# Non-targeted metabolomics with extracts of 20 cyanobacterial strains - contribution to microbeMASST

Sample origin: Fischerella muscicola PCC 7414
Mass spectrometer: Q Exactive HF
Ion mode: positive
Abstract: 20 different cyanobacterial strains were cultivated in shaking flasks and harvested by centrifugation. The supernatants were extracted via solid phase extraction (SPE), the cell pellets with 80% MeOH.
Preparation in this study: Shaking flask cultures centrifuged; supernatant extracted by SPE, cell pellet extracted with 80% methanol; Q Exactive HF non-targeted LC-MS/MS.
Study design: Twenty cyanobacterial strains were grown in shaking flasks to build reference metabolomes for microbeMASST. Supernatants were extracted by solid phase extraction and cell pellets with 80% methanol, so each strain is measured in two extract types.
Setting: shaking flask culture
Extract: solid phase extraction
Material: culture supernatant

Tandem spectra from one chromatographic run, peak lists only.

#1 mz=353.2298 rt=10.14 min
Major, >20% at m/z 353.2292.
Moderate, 5-20% at m/z 219.2613, 335.2192, 303.3266, 225.1088, 81.0706, 262.1293, 79.0542, 334.6628.
Minor, <5% at m/z 137.9543.

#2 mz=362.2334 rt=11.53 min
Major, >20% at m/z 74.0970.
Moderate, 5-20% at m/z 57.0704, 303.3260, 304.3216.

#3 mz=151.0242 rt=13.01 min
Major, >20% at m/z 128.0195, 151.0246, 95.0859, 81.0707, 123.0809, 105.0703.

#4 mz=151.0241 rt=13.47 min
Major, >20% at m/z 151.0240, 128.0196, 81.0702, 95.0857, 100.0245, 105.0703, 146.0288, 93.0546, 105.0039, 147.8091.

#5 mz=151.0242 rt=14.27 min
Major, >20% at m/z 109.0652, 128.0192, 151.0231, 123.0807, 81.0702, 95.0861, 109.1020, 100.0239, 65.0380, 93.0709.

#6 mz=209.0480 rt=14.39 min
Major, >20% at m/z 209.0475, 58.9518, 130.0275.

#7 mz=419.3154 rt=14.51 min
Major, >20% at m/z 149.0233, 71.0861, 57.0705, 85.1016.

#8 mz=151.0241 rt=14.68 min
Major, >20% at m/z 151.0243, 128.0199, 95.0858, 109.0653, 81.0704, 93.0430, 67.0550.

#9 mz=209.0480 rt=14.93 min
Major, >20% at m/z 209.0472, 59.9731, 74.9064.

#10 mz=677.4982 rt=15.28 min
Major, >20% at m/z 74.0970.
Moderate, 5-20% at m/z 89.0600, 57.0702, 121.9562.

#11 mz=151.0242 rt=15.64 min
Major, >20% at m/z 151.0245, 128.0191, 100.0243, 81.0701, 109.1014, 87.0919, 123.0811, 138.1174, 98.9725.

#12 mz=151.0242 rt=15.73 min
Major, >20% at m/z 151.0249, 128.0199, 95.0864, 109.0655, 105.0035, 81.0704, 146.0299, 123.0812, 100.0248, 87.0918, 67.0549, 93.0358.

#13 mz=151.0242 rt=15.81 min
Major, >20% at m/z 128.0195, 151.0249, 140.9824, 146.0303, 117.9660, 81.0703, 109.1010, 131.9735, 109.0649, 106.9675, 139.0370.

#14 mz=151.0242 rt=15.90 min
Major, >20% at m/z 151.0236, 117.9659, 128.0193, 109.0654, 95.0860, 123.0802, 146.0297, 87.0916.

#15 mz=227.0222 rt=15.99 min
Major, >20% at m/z 86.0970, 69.0705, 135.9481, 75.9273.

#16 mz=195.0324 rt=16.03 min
Major, >20% at m/z 195.0323, 183.1606, 185.0173.

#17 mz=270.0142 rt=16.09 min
Major, >20% at m/z 233.6495, 73.0475, 250.8354, 92.5610, 62.7521, 54.7894.

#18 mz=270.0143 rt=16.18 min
Major, >20% at m/z 91.0573, 74.0470, 166.1687.

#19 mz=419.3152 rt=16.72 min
Major, >20% at m/z 71.0861, 149.0233, 85.1018, 57.0706.

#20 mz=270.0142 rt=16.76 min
Major, >20% at m/z 218.7334, 55.1486, 73.0475, 208.6873, 239.3859, 82.9372, 116.4030, 127.2292.

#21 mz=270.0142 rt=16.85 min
Major, >20% at m/z 87.1027, 116.9579, 57.0495.

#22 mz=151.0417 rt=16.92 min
Major, >20% at m/z 151.0417, 109.0654, 109.1014, 95.0859, 123.0806, 93.0547, 105.0697, 91.0577, 75.0439, 73.0479, 81.0701, 67.0548, 54.0370.

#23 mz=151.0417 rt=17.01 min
Major, >20% at m/z 151.0419, 81.0702, 95.0859, 75.0442, 109.1014, 93.0546, 105.0702, 109.0651, 73.0479, 77.0235.

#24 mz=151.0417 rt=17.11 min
Major, >20% at m/z 151.0415, 81.0703, 109.1012, 95.0864, 93.0546, 105.0702, 75.0441, 109.0651, 93.0368, 123.0800, 93.0703, 53.0181, 91.0582.

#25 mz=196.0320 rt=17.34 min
Major, >20% at m/z 159.2524, 128.4833, 73.4604, 104.3832, 71.1861, 50.0706, 95.6163, 89.7645.

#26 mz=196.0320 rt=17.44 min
Major, >20% at m/z 60.2116, 79.7954, 153.5957, 196.0326, 71.9895.

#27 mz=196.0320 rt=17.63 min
Major, >20% at m/z 196.0326, 112.8686, 108.9409, 73.8861.

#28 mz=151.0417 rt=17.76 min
Major, >20% at m/z 151.0417, 95.0859, 109.1016, 91.0577, 75.0442, 109.0650, 93.0544, 81.0704, 77.0235, 67.0546, 73.0473, 93.0372, 123.1173, 75.0271, 105.0703.
Moderate, 5-20% at m/z 123.0815, 79.0548.

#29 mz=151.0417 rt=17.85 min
Major, >20% at m/z 151.0414, 109.0651, 91.0576, 93.0544, 95.0858, 123.0806, 81.0702, 73.0473, 109.1014, 75.0440, 67.0547, 75.0266, 105.0702.
Moderate, 5-20% at m/z 93.0693, 93.0365, 77.0237, 133.0642, 104.0691.

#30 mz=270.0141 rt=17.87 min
Major, >20% at m/z 267.9973, 73.0473, 255.9610, 91.0575.

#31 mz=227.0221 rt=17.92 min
Major, >20% at m/z 221.3450, 150.8502, 86.0974, 193.5126, 74.5795, 51.3833.

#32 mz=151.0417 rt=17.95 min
Major, >20% at m/z 151.0419, 95.0858, 81.0704, 109.1011, 73.0474, 93.0547, 91.0578, 109.0650, 75.0445, 75.0268, 95.0499, 123.0806.
Moderate, 5-20% at m/z 133.0636, 77.0235, 105.0700.
